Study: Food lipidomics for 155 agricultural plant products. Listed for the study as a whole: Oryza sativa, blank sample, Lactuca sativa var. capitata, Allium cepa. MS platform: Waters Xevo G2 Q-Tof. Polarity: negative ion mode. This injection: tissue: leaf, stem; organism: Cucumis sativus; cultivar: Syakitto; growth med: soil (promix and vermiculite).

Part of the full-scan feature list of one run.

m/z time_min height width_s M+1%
159.975 4.14 2.0e2 10 -
322.716 4.14 2.0e2 7 -
1553.088 4.14 1.9e2 10 -
100.933 4.16 6.4e2 10 -
774.536 4.16 4.2e2 6 -
1560.124 4.19 7.3e2 6 -
817.564 4.19 5.1e2 7 -
1505.073 4.21 7.2e2 8 -
891.391 4.21 4.5e2 8 -
1581.122 4.21 3.8e2 10 -
949.578 4.25 7.7e2 8 -
837.573 4.25 5.9e2 6 -
742.542 4.25 5.9e2 16 -
942.625 4.25 5.0e2 11 -
1506.097 4.25 3.1e2 8 -
721.494 4.25 3.1e2 6 -
843.596 4.27 4.0e2 13 -
1497.074 4.27 3.2e2 10 -
877.534 4.27 2.4e2 11 -
853.554 4.27 2.4e2 7 -
1499.077 4.30 7.7e2 8 -
1438.042 4.30 5.0e2 3 54
967.507 4.31 6.6e2 5 -
1509.082 4.31 4.6e2 6 -
790.551 4.31 3.2e2 8 -
657.480 4.31 3.2e2 5 -
124.048 4.31 2.6e2 8 -
1507.088 4.32 6.5e2 12 -
1554.107 4.32 5.1e2 6 -
144.882 4.32 4.1e2 8 -
123.056 4.32 3.0e2 3 -
561.484 4.32 2.5e2 6 -
1531.085 4.32 2.2e2 9 -
842.592 4.34 7.3e2 8 -
983.494 4.34 4.6e2 5 -
817.528 4.34 3.9e2 7 -
560.494 4.36 4.0e2 7 -
1492.069 4.36 3.8e2 10 -
745.506 4.36 2.9e2 7 -
691.444 4.36 1.9e2 18 -
932.667 4.38 5.2e2 5 -
743.525 4.38 5.0e2 5 -
1496.059 4.38 2.7e2 8 -
142.882 4.38 2.0e2 22 -
811.562 4.39 5.9e2 6 -
820.551 4.41 7.1e2 7 -
728.529 4.41 5.3e2 5 56
791.528 4.41 3.9e2 7 -
1587.165 4.41 3.4e2 8 -
299.201 4.41 2.4e2 6 -
855.597 4.43 7.5e2 9 -
671.463 4.43 5.2e2 6 -
822.536 4.43 4.7e2 7 -
158.978 4.43 4.6e2 9 -
767.559 4.44 5.0e2 6 -
1021.531 4.45 6.8e2 9 -
993.531 4.45 6.7e2 6 -
1594.014 4.45 5.7e2 4 -
989.649 4.45 4.1e2 6 -
1037.511 4.45 4.1e2 7 -
322.713 4.45 2.7e2 7 -
950.498 4.45 2.5e2 7 -
983.511 4.47 6.0e2 10 -
1088.353 4.47 5.6e2 4 -
934.495 4.47 5.5e2 5 -
987.524 4.47 4.0e2 4 -
1071.532 4.47 4.0e2 6 -
1000.527 4.47 3.9e2 7 -
975.525 4.47 3.4e2 8 -
1087.358 4.47 3.1e2 6 -
994.518 4.47 2.9e2 6 -
1024.444 4.47 2.4e2 6 -
221.841 4.47 2.4e2 3 -
1072.557 4.47 2.0e2 9 -
1010.510 4.47 1.9e2 13 -
1069.533 4.49 6.2e2 8 -
1052.436 4.49 4.8e2 6 -
955.802 4.49 2.6e2 5 -
1019.508 4.51 6.1e2 9 -
985.508 4.51 4.0e2 7 -
976.523 4.51 3.9e2 8 55
1005.474 4.51 3.5e2 8 -
1024.541 4.51 2.9e2 6 -
949.505 4.51 2.8e2 5 -
1044.400 4.51 2.8e2 5 -
199.806 4.53 6.6e2 6 -
1009.524 4.53 3.4e2 8 -
320.718 4.53 3.4e2 8 -
1031.553 4.53 3.1e2 7 92
995.532 4.54 6.3e2 10 -
945.479 4.54 5.5e2 6 -
1029.531 4.54 5.3e2 5 -
1040.537 4.54 4.9e2 6 -
134.893 4.54 3.5e2 5 -
996.530 4.56 6.4e2 5 -
939.551 4.58 6.3e2 5 -
845.568 4.58 3.4e2 5 -
915.581 4.58 3.2e2 4 -
180.839 4.60 6.1e2 8 -
1028.534 4.60 5.1e2 9 -
